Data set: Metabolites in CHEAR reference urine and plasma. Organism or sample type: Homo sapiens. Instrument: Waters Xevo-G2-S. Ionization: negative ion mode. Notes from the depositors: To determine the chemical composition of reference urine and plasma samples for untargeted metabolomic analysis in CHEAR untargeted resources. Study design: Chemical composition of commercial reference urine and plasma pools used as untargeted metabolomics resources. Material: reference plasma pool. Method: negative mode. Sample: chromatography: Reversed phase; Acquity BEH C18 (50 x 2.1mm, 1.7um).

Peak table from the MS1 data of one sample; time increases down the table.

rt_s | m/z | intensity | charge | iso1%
359 | 376.909 | 2.4e3 | - | -
359 | 697.839 | 2.1e3 | - | -
359 | 805.818 | 2.0e3 | - | -
359 | 803.802 | 2.0e3 | - | -
359 | 697.875 | 2.0e3 | - | -
359 | 811.789 | 2.0e3 | - | -
359 | 390.992 | 2.0e3 | - | -
360 | 387.941 | 1.4e4 | - | -
360 | 264.927 | 1.1e4 | 1 | 18
360 | 501.921 | 1.0e4 | - | -
360 | 506.880 | 1.0e4 | - | -
360 | 343.008 | 7.7e3 | - | -
360 | 578.917 | 6.1e3 | - | -
360 | 611.937 | 5.1e3 | 1 | 64
360 | 582.819 | 4.6e3 | - | -
360 | 576.850 | 4.3e3 | - | -
360 | 130.984 | 4.2e3 | - | -
360 | 577.863 | 3.5e3 | 1 | 55
360 | 614.882 | 3.2e3 | - | -
360 | 694.820 | 2.9e3 | - | -
360 | 622.853 | 2.7e3 | - | -
360 | 581.813 | 2.6e3 | - | -
360 | 212.027 | 2.5e3 | - | -
360 | 688.854 | 2.5e3 | - | -
360 | 136.940 | 2.4e3 | - | -
360 | 802.824 | 2.4e3 | - | -
360 | 615.923 | 2.3e3 | - | -
360 | 422.952 | 2.2e3 | - | -
361 | 148.949 | 1.1e4 | 1 | 18
361 | 330.888 | 9.6e3 | - | -
361 | 115.990 | 6.7e3 | - | -
361 | 312.879 | 4.6e3 | - | -
361 | 352.998 | 4.0e3 | - | -
361 | 512.832 | 3.1e3 | - | -
361 | 806.803 | 2.9e3 | - | -
361 | 759.890 | 2.5e3 | - | -
361 | 582.805 | 2.4e3 | - | -
361 | 395.894 | 2.2e3 | - | -
361 | 760.880 | 2.2e3 | - | -
362 | 398.864 | 1.1e4 | - | -
362 | 510.944 | 9.1e3 | - | -
362 | 192.939 | 7.6e3 | 1 | 20
362 | 116.986 | 7.5e3 | - | -
362 | 272.928 | 5.6e3 | - | -
362 | 575.864 | 5.2e3 | - | -
362 | 690.849 | 4.2e3 | - | -
362 | 381.000 | 3.2e3 | - | -
362 | 455.975 | 3.0e3 | - | -
362 | 504.908 | 2.9e3 | - | -
362 | 574.842 | 2.8e3 | - | -
362 | 274.927 | 2.4e3 | - | -
362 | 729.882 | 2.4e3 | - | -
362 | 692.898 | 2.4e3 | - | -
362 | 725.916 | 2.2e3 | - | -
362 | 563.912 | 2.0e3 | - | -
362 | 304.907 | 2.0e3 | - | -
362 | 647.898 | 1.9e3 | - | -
363 | 275.958 | 6.4e3 | - | -
363 | 400.862 | 6.3e3 | - | -
363 | 576.867 | 5.0e3 | - | -
363 | 416.979 | 3.1e3 | - | -
363 | 691.880 | 3.0e3 | - | -
363 | 457.921 | 2.6e3 | - | -
363 | 695.803 | 2.6e3 | - | -
363 | 692.835 | 2.5e3 | 1 | 53
363 | 690.825 | 2.3e3 | - | -
363 | 697.803 | 2.3e3 | - | -
363 | 577.845 | 2.3e3 | - | -
363 | 810.778 | 2.2e3 | - | -
363 | 266.928 | 1.9e3 | - | -
364 | 507.879 | 5.5e3 | - | -
364 | 506.872 | 5.4e3 | - | -
364 | 263.930 | 5.0e3 | - | -
364 | 514.844 | 4.4e3 | - | -
364 | 462.876 | 4.4e3 | - | -
364 | 580.828 | 3.8e3 | - | -
364 | 351.001 | 3.4e3 | - | -
364 | 696.810 | 3.2e3 | - | -
364 | 688.828 | 3.0e3 | - | -
364 | 348.001 | 2.8e3 | - | -
364 | 468.841 | 2.5e3 | - | -
364 | 629.904 | 2.5e3 | - | -
364 | 688.865 | 1.9e3 | - | -
365 | 393.899 | 6.3e3 | - | -
365 | 226.975 | 5.6e3 | - | -
365 | 398.841 | 3.6e3 | - | -
365 | 575.855 | 3.3e3 | - | -
366 | 347.901 | 5.0e3 | - | -
366 | 389.935 | 4.4e3 | - | -
366 | 399.864 | 3.8e3 | - | -
366 | 693.899 | 2.7e3 | - | -
366 | 343.862 | 2.5e3 | - | -
366 | 514.827 | 2.5e3 | - | -
366 | 571.898 | 1.9e3 | - | -
367 | 511.940 | 4.9e3 | - | -
367 | 212.025 | 2.6e3 | - | -
367 | 228.991 | 2.2e3 | - | -
368 | 506.897 | 4.3e3 | - | -
368 | 455.981 | 3.1e3 | - | -
368 | 154.986 | 2.7e3 | - | -
368 | 120.953 | 2.7e3 | - | -
368 | 310.972 | 2.5e3 | - | -
368 | 699.865 | 2.3e3 | - | -
368 | 466.829 | 2.3e3 | - | -
368 | 316.991 | 2.0e3 | - | -
369 | 689.027 | 2.5e3 | - | -
369 | 390.924 | 1.9e3 | - | -
370 | 343.925 | 1.2e4 | 1 | 19
370 | 561.909 | 7.3e3 | - | -
370 | 226.978 | 6.1e3 | - | -
370 | 645.903 | 3.3e3 | - | -
370 | 299.971 | 2.7e3 | - | -
370 | 450.839 | 2.5e3 | - | -
370 | 702.760 | 2.1e3 | - | -
371 | 341.004 | 4.1e3 | - | -
371 | 164.836 | 2.9e3 | - | -
371 | 120.941 | 2.8e3 | - | -
371 | 457.928 | 2.5e3 | - | -
371 | 808.943 | 2.2e3 | - | -
372 | 338.983 | 4.5e3 | - | -
372 | 285.988 | 3.7e3 | - | -
372 | 116.928 | 2.8e3 | - | -
372 | 353.003 | 2.5e3 | - | -
372 | 264.992 | 2.4e3 | - | -
372 | 343.869 | 2.2e3 | - | -
372 | 296.878 | 2.2e3 | - | -
372 | 315.008 | 2.1e3 | - | -
372 | 296.995 | 2.0e3 | - | -
373 | 538.834 | 2.6e3 | - | -
374 | 577.894 | 5.4e3 | - | -
374 | 717.895 | 5.0e3 | - | -
374 | 444.997 | 2.0e3 | - | -
374 | 326.945 | 2.0e3 | - | -
375 | 182.914 | 4.3e3 | - | -
375 | 414.810 | 4.2e3 | - | -
375 | 560.786 | 3.1e3 | - | -
375 | 638.788 | 3.1e3 | - | -
375 | 218.987 | 2.3e3 | - | -
375 | 644.714 | 2.3e3 | - | -
376 | 953.757 | 2.7e3 | - | -
376 | 875.735 | 2.4e3 | - | -
377 | 308.907 | 7.8e3 | - | -
377 | 632.820 | 3.5e3 | - | -
377 | 166.925 | 2.6e3 | - | -
377 | 828.752 | 2.5e3 | - | -
377 | 208.894 | 2.3e3 | - | -
377 | 125.873 | 2.1e3 | - | -
377 | 898.658 | 2.0e3 | - | -
378 | 700.727 | 6.3e3 | - | -
378 | 429.961 | 5.1e3 | - | -
378 | 544.817 | 3.4e3 | - | -
378 | 604.893 | 3.1e3 | - | -
378 | 772.962 | 2.1e3 | - | -
378 | 547.777 | 2.0e3 | - | -
379 | 733.846 | 7.6e3 | - | -
379 | 178.978 | 6.1e3 | - | -
379 | 525.901 | 5.6e3 | - | -
379 | 604.924 | 4.9e3 | - | -
379 | 424.831 | 4.1e3 | - | -
379 | 311.874 | 3.5e3 | - | -
379 | 1084.672 | 3.3e3 | - | -
379 | 572.783 | 3.0e3 | - | -
379 | 235.927 | 2.9e3 | - | -
379 | 342.941 | 2.8e3 | - | -
379 | 340.996 | 2.6e3 | - | -
379 | 706.724 | 2.4e3 | - | -
379 | 426.846 | 2.1e3 | - | -
379 | 320.895 | 2.1e3 | - | -
380 | 568.823 | 7.4e3 | - | -
380 | 830.704 | 7.2e3 | - | -
380 | 954.707 | 6.4e3 | 1 | 25
380 | 444.833 | 4.2e3 | - | -
380 | 914.686 | 3.8e3 | - | -
380 | 574.780 | 3.3e3 | - | -
380 | 488.891 | 2.9e3 | - | -
380 | 618.849 | 2.9e3 | - | -
380 | 629.812 | 2.7e3 | - | -
380 | 554.788 | 2.6e3 | - | -
380 | 514.782 | 2.5e3 | - | -
380 | 1083.729 | 2.5e3 | - | -
380 | 739.763 | 2.4e3 | - | -
380 | 919.783 | 2.3e3 | - | -
380 | 734.867 | 2.3e3 | - | -
381 | 694.766 | 1.2e4 | - | -
381 | 394.833 | 9.2e3 | - | -
381 | 434.820 | 5.2e3 | - | -
381 | 210.930 | 4.8e3 | - | -
381 | 790.673 | 4.6e3 | - | -
381 | 762.769 | 3.5e3 | - | -
381 | 960.631 | 3.2e3 | - | -
381 | 378.866 | 2.6e3 | - | -
381 | 575.921 | 2.5e3 | - | -
381 | 863.795 | 2.4e3 | - | -
381 | 814.732 | 2.3e3 | - | -
381 | 530.744 | 2.3e3 | - | -
381 | 152.916 | 2.2e3 | - | -
381 | 788.710 | 2.1e3 | - | -
383 | 830.717 | 7.1e3 | - | -
383 | 1044.637 | 4.3e3 | - | -
383 | 823.797 | 3.6e3 | - | -
383 | 571.787 | 3.5e3 | - | -
383 | 564.764 | 3.4e3 | - | -
383 | 488.870 | 3.2e3 | - | -
383 | 914.637 | 3.1e3 | - | -
383 | 498.771 | 2.9e3 | - | -
383 | 582.700 | 2.6e3 | - | -
383 | 450.841 | 2.6e3 | - | -
383 | 734.850 | 2.1e3 | - | -
383 | 314.881 | 2.0e3 | - | -
383 | 920.640 | 2.0e3 | - | -
384 | 824.724 | 8.5e3 | 1 | 16
384 | 316.830 | 6.0e3 | - | -
384 | 436.876 | 5.4e3 | - | -
384 | 474.968 | 4.9e3 | - | -
384 | 340.001 | 4.4e3 | - | -
384 | 180.891 | 4.4e3 | - | -
384 | 566.828 | 4.3e3 | - | -
384 | 698.790 | 3.7e3 | - | -
384 | 473.902 | 3.1e3 | - | -
384 | 875.762 | 2.1e3 | - | -
384 | 824.658 | 2.1e3 | - | -
384 | 701.767 | 2.0e3 | - | -
385 | 824.763 | 1.1e4 | - | -
385 | 739.834 | 1.1e4 | - | -
385 | 474.948 | 7.7e3 | - | -
385 | 343.937 | 7.6e3 | - | -
385 | 441.841 | 4.9e3 | - | -
385 | 784.683 | 4.4e3 | - | -
385 | 790.696 | 3.1e3 | - | -
385 | 892.731 | 2.1e3 | - | -
385 | 601.916 | 2.0e3 | - | -
385 | 1092.642 | 2.0e3 | - | -
385 | 343.879 | 1.9e3 | - | -
385 | 823.761 | 1.9e3 | - | -
386 | 784.711 | 1.1e4 | - | -
386 | 568.808 | 5.2e3 | - | -
386 | 434.825 | 5.0e3 | - | -
386 | 953.749 | 4.4e3 | - | -
386 | 632.826 | 4.0e3 | - | -
386 | 572.793 | 3.7e3 | - | -
386 | 530.757 | 3.5e3 | - | -
386 | 178.942 | 2.7e3 | - | -
386 | 560.911 | 2.4e3 | - | -
386 | 869.790 | 2.4e3 | - | -
386 | 560.769 | 2.3e3 | - | -
386 | 326.855 | 2.0e3 | - | -
387 | 700.758 | 8.8e3 | - | -
387 | 438.869 | 7.3e3 | - | -
387 | 343.005 | 4.8e3 | - | -
387 | 429.966 | 4.3e3 | - | -
387 | 508.825 | 3.8e3 | - | -
387 | 436.882 | 3.6e3 | - | -
387 | 182.908 | 3.6e3 | - | -
387 | 442.841 | 3.1e3 | - | -
387 | 471.962 | 2.6e3 | - | -
387 | 695.810 | 2.4e3 | - | -
387 | 695.771 | 2.4e3 | - | -
388 | 278.885 | 8.6e3 | - | -
388 | 225.897 | 3.8e3 | - | -
388 | 440.784 | 3.6e3 | - | -
388 | 498.761 | 3.5e3 | - | -
388 | 311.882 | 3.5e3 | - | -
388 | 178.955 | 3.2e3 | - | -
388 | 130.949 | 3.0e3 | - | -
388 | 248.909 | 2.9e3 | - | -
388 | 698.801 | 2.9e3 | - | -
388 | 226.983 | 2.4e3 | - | -
388 | 430.945 | 2.0e3 | - | -
388 | 538.831 | 2.0e3 | - | -
389 | 660.712 | 1.2e4 | - | -
389 | 308.908 | 7.8e3 | - | -
389 | 310.835 | 4.0e3 | - | -
389 | 410.889 | 3.4e3 | - | -
389 | 1090.633 | 2.5e3 | - | -
389 | 1089.660 | 2.5e3 | - | -
389 | 582.735 | 2.5e3 | - | -
389 | 1044.596 | 2.5e3 | - | -
389 | 135.902 | 2.4e3 | - | -
389 | 624.786 | 2.4e3 | - | -
390 | 358.925 | 6.1e3 | - | -
390 | 178.949 | 5.1e3 | - | -
390 | 482.814 | 3.6e3 | - | -
390 | 442.821 | 3.5e3 | - | -
390 | 696.801 | 3.1e3 | - | -
390 | 502.848 | 2.7e3 | - | -
390 | 790.637 | 2.2e3 | - | -
390 | 592.791 | 2.0e3 | - | -
391 | 256.018 | 3.9e3 | - | -
391 | 547.794 | 2.9e3 | - | -
391 | 609.843 | 2.8e3 | - | -
391 | 1084.674 | 2.7e3 | - | -
391 | 344.846 | 2.3e3 | - | -
391 | 918.667 | 2.2e3 | - | -
391 | 698.759 | 2.2e3 | - | -
391 | 118.967 | 1.9e3 | - | -
392 | 278.890 | 8.8e3 | - | -
392 | 914.668 | 5.4e3 | - | -
392 | 565.843 | 4.7e3 | - | -
392 | 442.832 | 4.4e3 | - | -
392 | 488.892 | 3.2e3 | - | -
392 | 661.846 | 3.0e3 | - | -
392 | 632.805 | 2.9e3 | - | -
392 | 182.917 | 2.9e3 | - | -
392 | 343.902 | 2.9e3 | - | -
392 | 414.850 | 2.6e3 | - | -
392 | 742.731 | 2.3e3 | - | -
392 | 566.809 | 2.1e3 | - | -
393 | 438.865 | 6.8e3 | - | -
393 | 700.724 | 6.3e3 | - | -
393 | 430.954 | 4.2e3 | - | -
393 | 582.728 | 3.4e3 | - | -
393 | 296.882 | 3.2e3 | - | -
393 | 285.991 | 3.0e3 | - | -
393 | 390.846 | 2.9e3 | - | -
393 | 831.716 | 2.7e3 | - | -
393 | 828.724 | 2.4e3 | - | -
393 | 450.791 | 2.2e3 | - | -
393 | 920.620 | 2.2e3 | - | -
393 | 128.878 | 2.1e3 | - | -
393 | 704.745 | 1.9e3 | - | -
394 | 576.778 | 5.6e3 | - | -
394 | 349.002 | 5.3e3 | - | -
394 | 568.831 | 4.2e3 | - | -
394 | 430.811 | 3.3e3 | - | -
394 | 430.964 | 3.2e3 | - | -
394 | 745.801 | 2.6e3 | - | -
394 | 474.939 | 2.5e3 | - | -
394 | 734.879 | 2.3e3 | - | -
394 | 1044.612 | 2.2e3 | - | -
394 | 540.770 | 2.1e3 | - | -
394 | 378.856 | 2.0e3 | - | -
394 | 418.897 | 1.9e3 | - | -
395 | 654.724 | 4.8e3 | - | -
395 | 358.932 | 3.8e3 | - | -
395 | 414.806 | 3.1e3 | - | -
395 | 301.006 | 3.1e3 | - | -
395 | 288.943 | 3.0e3 | - | -
395 | 592.771 | 2.6e3 | - | -
395 | 826.744 | 2.6e3 | - | -
395 | 340.011 | 2.5e3 | - | -
395 | 442.810 | 2.5e3 | - | -
395 | 232.878 | 2.3e3 | - | -
395 | 814.717 | 2.2e3 | - | -
395 | 710.771 | 1.9e3 | - | -
396 | 342.999 | 4.7e3 | - | -
396 | 394.841 | 4.4e3 | - | -
396 | 498.767 | 3.6e3 | - | -
396 | 526.924 | 2.9e3 | - | -
396 | 274.969 | 2.7e3 | - | -
396 | 548.852 | 2.0e3 | - | -
397 | 444.822 | 4.3e3 | - | -
397 | 914.685 | 3.7e3 | - | -
397 | 702.743 | 3.3e3 | - | -
397 | 580.807 | 3.2e3 | - | -
397 | 695.806 | 2.7e3 | - | -
397 | 445.002 | 2.2e3 | - | -
397 | 953.768 | 2.0e3 | - | -
398 | 314.875 | 4.2e3 | - | -
398 | 568.809 | 4.1e3 | - | -
398 | 790.682 | 4.1e3 | - | -
398 | 256.016 | 3.7e3 | - | -
398 | 638.781 | 3.3e3 | - | -
398 | 712.676 | 3.0e3 | - | -
398 | 960.682 | 2.8e3 | - | -
398 | 311.872 | 2.5e3 | - | -
398 | 508.803 | 2.4e3 | - | -
398 | 658.744 | 2.2e3 | - | -
398 | 768.743 | 2.1e3 | - | -
398 | 112.986 | 2.0e3 | - | -
399 | 784.723 | 6.7e3 | - | -
399 | 544.779 | 2.4e3 | - | -
399 | 390.840 | 2.0e3 | - | -
399 | 920.639 | 2.0e3 | - | -
400 | 474.955 | 5.7e3 | - | -
400 | 424.839 | 4.3e3 | - | -
400 | 312.855 | 3.4e3 | - | -
400 | 208.893 | 2.5e3 | - | -
400 | 429.953 | 2.5e3 | - | -
400 | 592.780 | 2.4e3 | - | -
400 | 825.762 | 2.3e3 | - | -
400 | 312.881 | 2.3e3 | - | -
400 | 226.974 | 2.1e3 | - | -
400 | 554.789 | 2.1e3 | - | -
401 | 450.847 | 5.2e3 | - | -
401 | 502.859 | 4.5e3 | - | -
401 | 326.848 | 4.0e3 | - | -
401 | 632.796 | 3.5e3 | - | -
401 | 444.841 | 2.6e3 | - | -
401 | 342.937 | 2.0e3 | - | -
402 | 182.914 | 3.6e3 | - | -
402 | 577.899 | 3.1e3 | - | -
402 | 210.925 | 2.4e3 | - | -
402 | 706.726 | 2.4e3 | - | -
402 | 554.809 | 2.3e3 | - | -
402 | 304.844 | 2.1e3 | - | -
402 | 274.982 | 2.0e3 | - | -
402 | 441.826 | 2.0e3 | - | -
402 | 661.858 | 1.9e3 | - | -
403 | 576.735 | 6.9e3 | - | -
403 | 340.006 | 3.1e3 | - | -
